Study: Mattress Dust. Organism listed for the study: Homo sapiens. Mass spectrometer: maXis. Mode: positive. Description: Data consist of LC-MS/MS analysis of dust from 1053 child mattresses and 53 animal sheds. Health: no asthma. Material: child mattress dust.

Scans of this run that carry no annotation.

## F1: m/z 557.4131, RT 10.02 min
133.084 100
177.112 99
102.069 33
377.216 31
333.190 28
144.075 28
221.135 25
166.089 22
378.215 19
210.112 19
134.087 18
399.271 18
441.312 18
421.245 18
463.258 16
419.224 15
525.298 15
327.200 13

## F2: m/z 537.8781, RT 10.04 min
133.086 100
177.112 89
144.075 71
333.193 41
188.101 37
377.214 36
441.319 35
525.289 31
166.089 29
526.295 28
481.259 26
501.332 23
303.138 23
421.246 23
210.117 20
378.216 20
455.333 18
289.160 17

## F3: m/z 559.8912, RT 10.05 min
133.087 100
177.111 91
377.216 53
289.154 42
144.076 38
331.168 37
421.241 34
166.088 31
378.218 31

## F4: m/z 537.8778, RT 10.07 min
144.076 100
133.085 70
177.112 51
333.186 47
199.092 26
525.288 23
463.250 22
419.229 22
377.216 22
421.243 21
175.093 20
526.289 20
485.343 18
166.090 18

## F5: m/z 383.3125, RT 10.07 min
383.313 100
368.384 15
338.377 6

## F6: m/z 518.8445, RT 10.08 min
518.845 100
516.394 48
441.353 28
515.392 12
133.086 10
333.191 10
442.355 8
377.219 7
375.197 7
166.089 6
516.329 5

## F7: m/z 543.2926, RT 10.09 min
543.293 100
142.937 7
423.345 5
463.333 5
540.350 4
540.849 3

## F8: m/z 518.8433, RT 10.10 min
441.352 100
518.843 46
516.390 21
442.352 15
419.366 7
515.387 6
144.073 6
133.085 5

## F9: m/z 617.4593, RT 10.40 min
617.459 100

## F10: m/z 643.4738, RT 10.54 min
643.475 100

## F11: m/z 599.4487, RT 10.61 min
599.448 100

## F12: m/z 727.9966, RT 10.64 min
177.111 100
133.085 61
166.089 57
144.076 49
221.137 44
421.240 33

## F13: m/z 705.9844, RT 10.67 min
144.075 100
133.085 77
177.112 74
221.138 60
166.089 49
188.102 27
377.206 24

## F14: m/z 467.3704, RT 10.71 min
467.369 100
466.534 12
467.532 3

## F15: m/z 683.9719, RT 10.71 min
144.076 100
133.085 90
177.110 80
166.089 48
188.102 47
333.185 42
210.112 35
421.241 34
232.128 34
265.170 33
254.136 31
145.078 30
469.341 29
178.116 26

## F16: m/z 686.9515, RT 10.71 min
686.951 100
144.075 12
133.089 7
377.219 6
188.098 6
177.112 6
333.184 6
421.234 5
419.224 4
166.087 4

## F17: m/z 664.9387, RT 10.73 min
664.938 100
177.112 8
133.085 7
144.075 6
166.088 5
210.116 4
377.211 4
421.234 3
419.230 3
254.144 3
333.188 3
314.238 3
485.341 3
463.260 2
595.337 2

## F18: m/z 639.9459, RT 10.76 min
133.086 100
144.077 92
177.112 81
166.088 80
377.215 56
221.138 34
421.235 27
501.337 27
419.219 24
375.196 24
499.366 22
188.102 21
333.187 18
289.158 18
210.116 18
507.287 17

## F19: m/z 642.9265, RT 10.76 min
642.925 100
144.075 6
177.110 6
133.086 5
166.089 5
117.093 2
188.098 2
331.171 2
377.214 2
210.116 2

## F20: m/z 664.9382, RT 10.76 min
664.939 100
166.087 12
221.138 8
188.103 7
177.111 6
377.212 5

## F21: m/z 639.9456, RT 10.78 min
133.083 100
177.111 74
144.076 60
421.239 39
333.192 34
178.113 33
146.094 31
166.087 31
188.103 29
221.136 27
471.332 24
377.213 24
331.176 23
375.200 23
543.394 22
141.163 22
117.087 21
210.113 21

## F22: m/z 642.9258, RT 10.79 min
642.926 100
144.074 9
133.087 7
177.112 6
221.139 4
166.092 4
421.235 4
377.209 4
485.350 4

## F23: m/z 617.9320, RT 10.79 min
177.110 100
133.085 99
144.077 74
613.346 59
421.236 56
615.447 56
178.113 51
377.214 46
333.190 42
166.089 38
221.138 35
375.198 31
232.128 28
378.217 27
188.100 26
422.252 26
102.067 26
289.157 25

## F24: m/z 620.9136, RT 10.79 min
620.910 100
177.111 10
144.075 7
133.085 6
333.186 5
188.104 4
221.137 3
378.217 3
613.340 3
166.090 2

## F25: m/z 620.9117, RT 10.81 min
620.911 100
133.085 7
177.111 5
377.217 5
419.225 5
166.086 5
333.190 5
144.072 5
421.242 4
457.319 4
375.202 4
221.135 3
378.212 3
619.289 3
569.307 3
570.324 3

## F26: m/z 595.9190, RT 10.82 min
133.086 100
177.111 97
166.088 75
144.074 75
377.211 42
221.140 38
188.104 38
421.238 36
265.164 31
289.160 26
569.316 25
333.187 23
210.114 22
232.134 20
471.312 19
331.171 18
378.221 18
427.307 18

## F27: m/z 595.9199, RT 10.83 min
133.085 100
177.110 82
166.088 81
144.076 77
221.136 54
333.187 54
377.212 52
421.242 30
463.255 29
485.337 25
210.115 24
375.195 21
435.226 18
427.304 18
124.082 18
232.126 17
569.314 17
465.263 16

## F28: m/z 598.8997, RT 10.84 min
598.899 100
133.084 6
177.112 5
377.215 5
166.086 5
144.076 4
221.140 4
378.217 3
570.314 3
485.344 3
265.168 3
421.237 3
523.271 3

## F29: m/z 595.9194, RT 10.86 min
177.110 100
133.085 91
144.077 91
166.091 69
463.258 57
188.104 47
377.215 46
333.184 38
221.131 38

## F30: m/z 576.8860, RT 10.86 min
576.887 100
133.087 8
144.074 7
188.103 7
177.112 7
377.215 5

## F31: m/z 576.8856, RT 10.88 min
576.884 100
377.210 8
177.109 7
144.075 7
333.189 6
133.084 6
134.087 5
166.088 5
421.243 4

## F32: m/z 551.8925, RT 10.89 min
133.083 100
144.076 96
177.110 62
166.090 57
221.134 48
377.210 45
146.097 39

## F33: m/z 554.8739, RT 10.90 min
554.870 100
144.076 21
333.183 13
133.085 11
421.245 9
177.113 8
377.220 8
221.139 7
419.235 6

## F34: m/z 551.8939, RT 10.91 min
144.075 100
133.085 84
177.110 78
188.102 53
166.088 52
525.283 50
377.213 47
421.243 37
102.066 36
221.140 34
117.090 34
333.187 34
378.216 31
155.097 25
419.223 25
210.113 23
124.075 22
513.371 22

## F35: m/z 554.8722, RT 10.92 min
554.872 100
144.074 18
177.110 17
133.083 10
377.211 9
525.296 7
102.064 7

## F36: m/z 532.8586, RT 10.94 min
532.858 100
144.073 8
221.133 8
525.293 7
133.086 7
333.185 6
166.086 6
177.108 5
526.291 4
287.152 4

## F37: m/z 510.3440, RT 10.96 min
510.344 100
133.085 15
481.259 7
333.183 5
177.113 5
419.230 5
166.090 5
421.241 5

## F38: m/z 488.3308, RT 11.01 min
488.330 100
481.269 10

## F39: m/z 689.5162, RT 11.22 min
689.517 100
